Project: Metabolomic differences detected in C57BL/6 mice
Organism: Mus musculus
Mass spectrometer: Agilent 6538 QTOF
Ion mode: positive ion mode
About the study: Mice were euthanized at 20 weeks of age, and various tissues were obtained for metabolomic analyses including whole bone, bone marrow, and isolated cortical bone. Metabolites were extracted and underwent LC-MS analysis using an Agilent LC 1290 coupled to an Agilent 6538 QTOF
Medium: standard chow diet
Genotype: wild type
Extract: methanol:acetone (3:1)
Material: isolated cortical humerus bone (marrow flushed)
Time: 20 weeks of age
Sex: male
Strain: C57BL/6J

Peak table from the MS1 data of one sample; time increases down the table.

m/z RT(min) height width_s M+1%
215.083 16.79 1.1e3 25 -
158.972 16.81 1.6e3 14 -
282.902 16.81 1.3e3 14 -
143.149 16.83 1.2e3 15 -
138.101 16.88 4.1e3 11 -
173.076 16.88 1.7e3 20 -
276.886 16.88 1.2e3 52 -
217.097 16.94 4.1e3 46 -
285.276 16.94 2.1e3 16 -
258.247 16.94 1.1e3 79 -
164.992 16.97 1.6e3 19 -
130.155 16.97 1.2e3 16 -
305.154 16.99 1.4e3 11 -
300.916 16.99 1.2e3 10 -
290.938 17.01 1.1e3 16 -
244.915 17.04 3.6e3 245 -
108.077 17.04 1.8e3 23 -
195.909 17.04 1.6e3 64 -
319.219 17.04 1.2e3 29 -
102.053 17.06 1.2e3 8 -
243.936 17.06 1.2e3 46 -
285.271 17.08 2.5e3 19 -
231.905 17.17 1.5e3 18 -
120.968 17.19 4.5e3 19 -
126.961 17.24 1.8e3 22 -
297.164 17.26 1.3e3 97 -
285.276 17.31 2.1e3 8 -
178.903 17.31 1.3e3 8 -
191.938 17.31 1.1e3 18 -
301.134 17.33 1.8e3 16 -
205.905 17.33 1.8e3 11 -
116.973 17.38 2.4e3 37 -
289.119 17.38 1.2e3 23 -
110.067 17.40 1.7e3 40 -
198.909 17.40 1.6e3 71 -
214.136 17.40 1.3e3 22 -
250.174 17.40 1.1e3 20 -
224.909 17.42 1.2e3 27 -
138.097 17.47 3.6e3 56 -
158.972 17.47 2.4e3 37 -
217.103 17.51 4.2e3 44 -
133.004 17.51 1.8e3 25 -
108.961 17.54 2.8e3 12 -
276.886 17.54 1.2e3 40 -
147.028 17.56 3.5e3 180 -
220.932 17.60 2.1e3 37 -
137.106 17.60 1.6e3 11 -
201.883 17.60 1.3e3 30 -
143.995 17.63 1.9e3 84 -
145.925 17.63 1.5e3 11 -
301.140 17.65 1.7e3 18 -
141.953 17.67 4.8e3 48 -
138.101 17.67 3.3e3 44 -
243.936 17.67 1.6e3 68 -
193.991 17.67 1.4e3 15 -
381.291 17.72 1.5e3 38 -
178.024 17.74 1.3e3 41 -
441.294 17.74 1.2e3 11 -
183.976 17.74 1.2e3 15 -
231.905 17.76 1.6e3 41 -
161.981 17.76 1.4e3 14 -
337.097 17.78 1.3e3 10 -
108.957 17.83 3.9e3 90 -
285.276 17.83 2.4e3 31 -
158.972 17.83 1.9e3 10 -
218.910 17.83 1.3e3 15 -
130.998 17.85 2.4e3 99 -
1559.910 17.88 1.4e3 252 42
215.083 17.88 1.3e3 14 -
168.933 17.90 3.9e3 108 -
217.103 17.90 3.7e3 34 -
99.998 17.90 2.1e3 99 -
240.953 17.90 1.9e3 38 -
162.916 17.90 1.4e3 22 -
102.127 17.90 1.4e3 19 -
305.148 17.90 1.3e3 18 -
269.129 17.90 1.2e3 23 -
184.883 17.92 1.2e3 14 -
111.940 17.94 1.9e3 31 -
121.968 18.01 1.9e3 8 -
321.236 18.01 1.1e3 29 -
208.906 18.03 1.3e3 10 -
133.008 18.06 1.3e3 10 -
217.097 18.08 3.4e3 15 -
301.134 18.10 1.7e3 34 -
420.832 18.10 1.3e3 22 -
126.124 18.13 2.1e3 61 -
210.901 18.13 1.2e3 12 -
158.972 18.17 2.6e3 10 -
240.958 18.17 1.5e3 18 -
224.909 18.17 1.4e3 41 -
120.968 18.19 6.7e3 44 -
305.154 18.19 1.8e3 20 -
111.943 18.19 1.6e3 20 -
210.906 18.19 1.1e3 27 -
149.905 18.22 1.3e3 16 -
215.083 18.24 1.4e3 18 -
282.902 18.24 1.2e3 22 -
204.884 18.28 1.4e3 22 -
173.076 18.28 1.4e3 38 -
150.933 18.31 1.4e3 12 -
218.915 18.31 1.2e3 35 -
126.961 18.33 2.3e3 15 -
267.113 18.33 1.4e3 46 -
256.902 18.33 1.3e3 20 -
100.928 18.35 6.5e3 30 -
285.276 18.38 2.0e3 14 -
105.008 18.38 1.4e3 25 -
250.174 18.38 1.3e3 69 -
420.839 18.40 1.3e3 20 -
214.910 18.42 3.3e3 16 -
266.954 18.42 1.6e3 20 -
319.219 18.42 1.2e3 82 -
239.234 18.44 1.3e3 27 -
285.271 18.47 2.2e3 26 -
209.978 18.47 1.2e3 8 -
138.097 18.49 2.4e3 30 -
161.981 18.49 1.6e3 12 -
130.155 18.49 1.5e3 14 -
120.968 18.51 7.8e3 12 -
99.998 18.51 2.0e3 59 -
178.903 18.51 1.4e3 27 -
258.247 18.53 1.2e3 20 -
100.953 18.56 7.3e3 14 -
181.981 18.56 6.2e3 278 -
1543.938 18.56 1.1e3 144 -
100.928 18.58 7.9e3 8 -
138.101 18.58 2.1e3 15 -
1221.976 18.58 2.1e3 312 -
246.857 18.60 3.0e3 91 -
164.992 18.60 2.7e3 169 -
148.906 18.60 1.2e3 45 -
270.912 18.62 1.6e3 112 -
205.905 18.62 1.2e3 27 -
269.129 18.62 1.2e3 30 -
172.861 18.67 2.2e3 16 -
204.889 18.67 1.6e3 25 -
223.088 18.67 1.1e3 14 -
217.103 18.69 4.3e3 22 -
128.948 18.69 3.6e3 142 -
111.943 18.69 2.1e3 15 -
297.164 18.69 2.0e3 23 -
126.961 18.69 2.0e3 16 -
239.234 18.69 1.4e3 11 -
121.968 18.72 1.7e3 25 -
150.929 18.74 1.8e3 8 -
137.962 18.78 3.3e3 195 -
342.231 18.78 1.3e3 46 -
121.964 18.78 1.3e3 12 -
193.923 18.81 2.0e3 10 -
204.884 18.83 1.8e3 20 -
210.906 18.83 1.4e3 40 -
245.095 18.90 1.6e3 61 -
198.909 18.90 1.5e3 27 -
369.345 18.90 1.4e3 15 -
276.886 18.90 1.2e3 33 -
267.261 18.90 1.1e3 19 -
217.097 18.92 4.3e3 15 -
114.955 18.92 4.1e3 124 -
133.924 18.92 3.2e3 142 -
174.143 18.92 2.9e3 79 -
240.953 18.92 2.3e3 133 -
290.938 18.92 1.1e3 14 -
125.087 18.94 2.3e3 37 -
146.077 18.97 1.2e3 45 -
191.938 18.99 2.6e3 98 -
107.006 19.01 3.3e3 94 -
126.957 19.01 2.0e3 11 -
105.008 19.01 1.6e3 15 -
120.968 19.03 7.8e3 95 -
138.101 19.03 2.3e3 18 -
134.988 19.03 1.5e3 15 -
393.212 19.03 1.3e3 15 -
230.884 19.06 5.3e3 133 -
196.962 19.06 1.2e3 12 -
149.901 19.08 2.2e3 16 -
201.883 19.08 2.1e3 30 -
150.929 19.08 2.0e3 14 -
116.973 19.10 4.7e3 142 -
108.957 19.10 4.1e3 72 -
168.933 19.10 2.5e3 18 -
208.906 19.10 2.3e3 80 -
217.857 19.10 1.1e3 44 -
172.856 19.12 2.0e3 91 -
123.962 19.15 8.0e3 214 -
285.271 19.15 2.3e3 27 -
175.915 19.17 2.2e3 42 -
161.981 19.17 1.8e3 11 -
231.249 19.17 1.2e3 30 -
245.106 19.17 1.1e3 8 -
1259.931 19.19 1.8e3 195 -
231.900 19.19 1.3e3 18 -
204.889 19.22 2.2e3 12 -
220.932 19.22 1.4e3 12 -
110.056 19.24 1.3e3 12 -
132.899 19.26 3.6e3 202 -
143.995 19.26 1.3e3 18 -
151.918 19.26 1.1e3 22 -
109.099 19.28 1.9e3 26 -
209.978 19.28 1.4e3 37 -
161.977 19.31 2.4e3 37 -
226.901 19.31 1.6e3 12 -
267.113 19.31 1.2e3 30 -
192.937 19.33 4.3e3 249 -
138.101 19.33 1.9e3 42 -
126.965 19.33 1.9e3 8 -
110.941 19.35 5.9e3 207 -
102.937 19.35 4.4e3 202 -
166.936 19.35 3.2e3 180 -
139.959 19.35 1.2e3 120 -
152.901 19.37 2.3e3 65 -
130.155 19.37 1.2e3 14 -
193.923 19.40 2.4e3 27 -
125.984 19.40 2.1e3 105 -
111.940 19.40 2.0e3 10 -
215.083 19.40 1.6e3 26 -
210.901 19.40 1.2e3 11 -
120.964 19.42 7.0e3 22 -
204.884 19.42 1.7e3 23 -
198.909 19.42 1.7e3 20 -
277.210 19.42 1.4e3 86 -
217.103 19.44 4.2e3 34 -
134.940 19.44 2.1e3 11 -
190.927 19.44 1.5e3 11 -
136.996 19.46 7.0e3 54 -
133.008 19.46 1.6e3 22 -
110.067 19.46 1.5e3 33 -
174.947 19.49 1.2e3 35 -
248.893 19.49 1.2e3 54 -
288.918 19.49 1.1e3 23 -
301.134 19.51 1.9e3 19 -
111.943 19.51 1.8e3 15 -
121.968 19.51 1.6e3 74 -
157.895 19.51 1.3e3 15 -
108.961 19.53 2.8e3 11 -
150.912 19.53 1.9e3 11 -
178.024 19.56 2.4e3 25 -
347.125 19.56 1.2e3 8 -
138.994 19.58 3.1e3 241 -
138.097 19.58 2.2e3 12 -
217.097 19.60 3.8e3 11 -
126.965 19.60 2.1e3 20 -
231.900 19.60 1.1e3 22 -
100.109 19.67 2.9e3 35 -
267.261 19.67 1.3e3 20 -
136.057 19.69 3.4e3 211 -
267.119 19.74 1.3e3 10 -
190.927 19.74 1.1e3 7 -
217.103 19.78 3.7e3 48 -
158.972 19.78 2.9e3 93 -
245.095 19.78 1.5e3 19 -
204.889 19.78 1.3e3 44 -
291.187 19.78 1.3e3 16 -
124.963 19.81 5.4e3 218 -
150.929 19.81 1.7e3 12 -
120.078 19.81 1.3e3 31 -
168.951 19.83 2.9e3 87 -
193.923 19.83 1.8e3 15 -
220.932 19.83 1.4e3 16 -
210.906 19.85 1.3e3 15 -
148.906 19.90 1.7e3 10 -
114.088 19.90 1.7e3 54 -
137.102 19.90 1.3e3 12 -
239.234 19.90 1.2e3 57 -
244.915 19.94 2.5e3 33 -
143.995 19.94 1.4e3 31 -
153.000 19.94 1.1e3 11 -
176.926 19.96 5.6e3 170 -
161.977 19.96 2.1e3 29 -
126.961 19.96 1.8e3 18 -
231.905 19.96 1.3e3 8 -
195.909 19.99 3.7e3 144 -
138.097 19.99 1.9e3 22 -
266.954 19.99 1.2e3 34 -
134.940 20.01 2.4e3 27 -
110.056 20.01 1.4e3 10 -
1543.936 20.01 1.2e3 90 41
285.276 20.03 2.5e3 59 -
111.943 20.03 2.2e3 11 -
193.928 20.06 2.5e3 11 -
136.927 20.08 6.9e3 90 -
117.931 20.08 3.8e3 176 -
167.913 20.08 1.5e3 16 -
425.210 20.08 1.4e3 35 -
293.202 20.08 1.2e3 10 -
178.024 20.10 1.5e3 72 -
198.909 20.10 1.4e3 12 -
258.879 20.10 1.3e3 23 -
143.991 20.10 1.1e3 14 -
120.964 20.12 5.6e3 11 -
161.981 20.12 1.7e3 19 -
305.148 20.12 1.1e3 10 -
130.922 20.15 4.1e3 132 -
226.948 20.17 2.1e3 42 -
193.923 20.19 2.2e3 10 -
191.938 20.19 1.4e3 11 -
138.101 20.26 2.1e3 22 -
297.164 20.28 1.3e3 37 -
285.271 20.30 1.9e3 22 -
214.910 20.33 2.8e3 12 -
285.276 20.33 2.0e3 40 -
150.123 20.33 1.3e3 22 -
204.884 20.35 1.7e3 50 -
150.912 20.35 1.6e3 7 -
145.925 20.37 1.6e3 37 -
114.955 20.40 3.6e3 57 -
245.095 20.40 1.3e3 8 -
152.901 20.46 1.9e3 53 -
148.906 20.46 1.6e3 10 -
110.067 20.46 1.3e3 8 -
137.106 20.49 1.2e3 26 -
128.069 20.51 1.2e3 11 -
245.095 20.53 2.0e3 12 -
342.231 20.53 1.2e3 15 -
108.957 20.55 4.0e3 68 -
99.998 20.55 1.4e3 19 -
1243.958 20.58 2.7e3 245 -
215.083 20.58 1.4e3 38 -
156.887 20.60 2.3e3 61 -
161.977 20.60 2.3e3 63 -
174.947 20.60 1.3e3 53 -
110.056 20.60 1.2e3 5 -
250.174 20.60 1.2e3 29 -
240.958 20.62 1.5e3 15 -
279.223 20.62 1.2e3 25 -
265.881 20.62 1.2e3 10 -
231.900 20.65 1.6e3 22 -
1521.955 20.67 1.7e3 98 -
240.953 20.69 1.8e3 25 -
297.164 20.69 1.4e3 18 -
105.008 20.71 1.3e3 34 -
266.954 20.71 1.2e3 20 -
214.915 20.74 3.2e3 63 -
1259.933 20.74 1.5e3 125 -
191.938 20.74 1.5e3 8 -
120.964 20.83 5.9e3 15 -
193.928 20.83 1.6e3 11 -
305.239 20.83 1.5e3 19 -
151.918 20.85 1.2e3 33 -
319.219 20.85 1.1e3 56 -
297.158 20.90 1.2e3 18 -
120.968 20.92 5.4e3 7 -
215.119 20.92 1.9e3 8 -
110.067 20.92 1.2e3 16 -
158.972 20.94 3.6e3 57 -
149.901 20.94 2.4e3 76 -
126.961 20.94 2.1e3 14 -
231.905 20.94 2.0e3 15 -
148.906 20.94 1.4e3 31 -
143.995 20.94 1.3e3 5 -
269.129 20.94 1.2e3 30 -
146.077 20.96 1.7e3 38 -
190.927 20.99 1.4e3 31 -
130.998 21.01 3.1e3 11 -
111.943 21.01 1.6e3 10 -
130.922 21.03 3.9e3 16 -
166.936 21.03 2.3e3 33 -
114.088 21.03 1.3e3 23 -
277.210 21.03 1.3e3 57 -
114.951 21.05 4.8e3 22 -
191.938 21.05 1.5e3 26 -
120.964 21.08 6.8e3 14 14
150.929 21.10 1.4e3 10 -
142.974 21.12 2.7e3 78 -
149.042 21.17 2.1e3 40 -
120.078 21.19 1.4e3 35 -
307.254 21.19 1.1e3 40 -
413.261 21.21 3.7e3 104 26
102.053 21.24 2.4e3 78 -
126.062 21.24 1.5e3 14 -
130.155 21.24 1.5e3 22 -
167.913 21.24 1.2e3 29 -
257.242 21.26 4.4e3 125 24
137.102 21.26 1.3e3 16 -
266.165 21.26 1.3e3 10 -
323.221 21.26 1.3e3 15 -
425.210 21.28 1.9e3 26 -
239.234 21.28 1.5e3 45 -
217.103 21.30 4.8e3 14 -
267.266 21.30 1.4e3 7 -
110.056 21.30 1.4e3 22 -
105.068 21.30 1.2e3 31 -
285.271 21.33 3.3e3 30 31
353.263 21.33 3.1e3 86 -
193.991 21.33 2.1e3 23 -
109.099 21.33 1.2e3 18 -
128.069 21.33 1.1e3 11 -
156.957 21.35 1.1e3 15 -
381.291 21.39 1.8e3 46 -
250.174 21.39 1.2e3 35 -
205.905 21.39 1.1e3 38 -
288.918 21.42 1.1e3 59 -
248.893 21.44 1.3e3 67 -
291.187 21.46 1.4e3 22 -
262.918 21.49 1.2e3 42 -
111.940 21.51 2.3e3 38 -
301.134 21.51 2.3e3 121 -
114.951 21.53 1.8e3 12 -
102.951 21.55 1.6e3 26 -
267.113 21.55 1.3e3 19 -
